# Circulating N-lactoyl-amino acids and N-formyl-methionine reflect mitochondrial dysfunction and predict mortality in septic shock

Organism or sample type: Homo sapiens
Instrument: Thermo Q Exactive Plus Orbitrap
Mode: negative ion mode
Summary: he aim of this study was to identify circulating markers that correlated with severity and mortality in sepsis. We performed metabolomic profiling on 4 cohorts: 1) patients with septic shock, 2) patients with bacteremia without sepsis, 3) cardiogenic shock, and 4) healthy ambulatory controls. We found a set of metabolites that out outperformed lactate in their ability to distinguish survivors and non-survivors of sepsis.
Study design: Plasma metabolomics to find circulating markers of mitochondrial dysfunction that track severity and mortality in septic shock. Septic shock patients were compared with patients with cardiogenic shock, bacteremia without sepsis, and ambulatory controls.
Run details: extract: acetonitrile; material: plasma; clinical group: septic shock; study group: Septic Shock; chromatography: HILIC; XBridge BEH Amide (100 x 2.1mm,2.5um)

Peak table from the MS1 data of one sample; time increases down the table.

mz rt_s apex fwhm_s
467.141 847 5.9e4 9
116.929 852 8.0e5 5
234.976 852 2.1e5 128
265.148 852 1.6e5 4
236.971 852 6.4e4 94
325.185 854 2.3e5 7
311.169 854 2.2e5 5
227.202 854 1.2e5 5
237.871 854 8.5e4 12
241.218 854 8.0e4 5
344.006 854 7.6e4 63
297.153 854 6.1e4 5
106.041 855 1.6e5 30
72.993 855 1.0e5 498
281.249 855 9.0e4 5
339.200 855 8.9e4 7
144.057 855 7.3e4 10
116.025 855 7.0e4 10
246.958 855 6.2e4 54
269.249 855 5.6e4 7
172.950 855 5.5e4 39
283.265 856 1.3e6 7
91.030 856 4.7e5 14
118.041 856 1.7e5 16
352.213 856 1.5e5 7
220.971 856 1.3e5 109
130.041 856 1.2e5 10
120.057 856 1.1e5 12
132.057 856 8.0e4 14
235.122 856 5.8e4 7
227.005 858 6.8e5 90
233.978 858 1.0e5 134
142.041 858 8.4e4 10
134.047 858 7.3e4 23
228.005 858 6.0e4 51
292.192 858 5.5e4 5
173.958 862 8.8e5 14
119.017 862 4.4e5 17
122.025 862 6.6e4 178
166.984 863 1.2e6 89
233.924 864 1.5e5 132
244.961 864 1.5e5 85
250.982 864 1.4e5 81
167.983 864 1.2e5 72
168.981 864 8.8e4 66
391.289 864 8.8e4 9
285.990 864 7.7e4 55
329.031 864 6.6e4 42
232.979 865 1.2e6 138
173.958 865 9.0e5 47
292.946 865 2.9e5 134
74.025 868 6.4e4 10
181.010 869 4.0e5 56
246.981 869 1.7e5 32
304.928 869 1.7e5 81
234.922 869 1.1e5 110
336.964 869 7.1e4 56
232.925 871 9.9e5 127
262.955 871 7.2e4 53
119.017 875 6.7e5 13
311.902 882 1.0e5 80
248.987 882 9.9e4 57
313.053 882 8.4e4 40
291.084 884 1.0e5 31
198.991 884 8.4e4 62
374.328 884 7.4e4 10
184.995 884 5.3e4 70
172.966 885 5.9e4 113
315.042 886 1.0e6 43
257.016 887 8.4e4 61
348.935 887 8.4e4 30
74.025 887 6.4e4 22
167.021 889 1.2e5 17
314.929 889 6.3e4 57
414.876 889 5.7e4 30
196.994 890 1.3e6 64
154.948 890 1.2e6 94
174.955 890 6.4e5 111
310.902 890 5.1e5 78
292.892 890 3.5e5 73
286.912 890 2.8e5 123
256.962 890 2.0e5 53
240.871 890 1.5e5 16
174.962 890 1.3e5 113
197.994 890 1.2e5 61
238.870 890 1.0e5 14
370.869 890 9.3e4 103
334.939 890 7.9e4 53
234.872 890 7.7e4 17
293.891 890 7.0e4 68
312.899 890 6.6e4 77
239.872 890 6.1e4 13
474.843 890 5.5e4 23
252.979 890 5.4e4 85
254.961 891 3.4e5 56
155.947 891 1.2e5 74
288.909 891 1.2e5 121
156.944 891 8.0e4 74
270.935 899 6.0e4 61
418.902 900 1.4e5 43
74.025 902 6.7e4 12
276.943 902 6.3e4 55
74.025 912 6.1e4 7
83.025 919 1.1e6 65
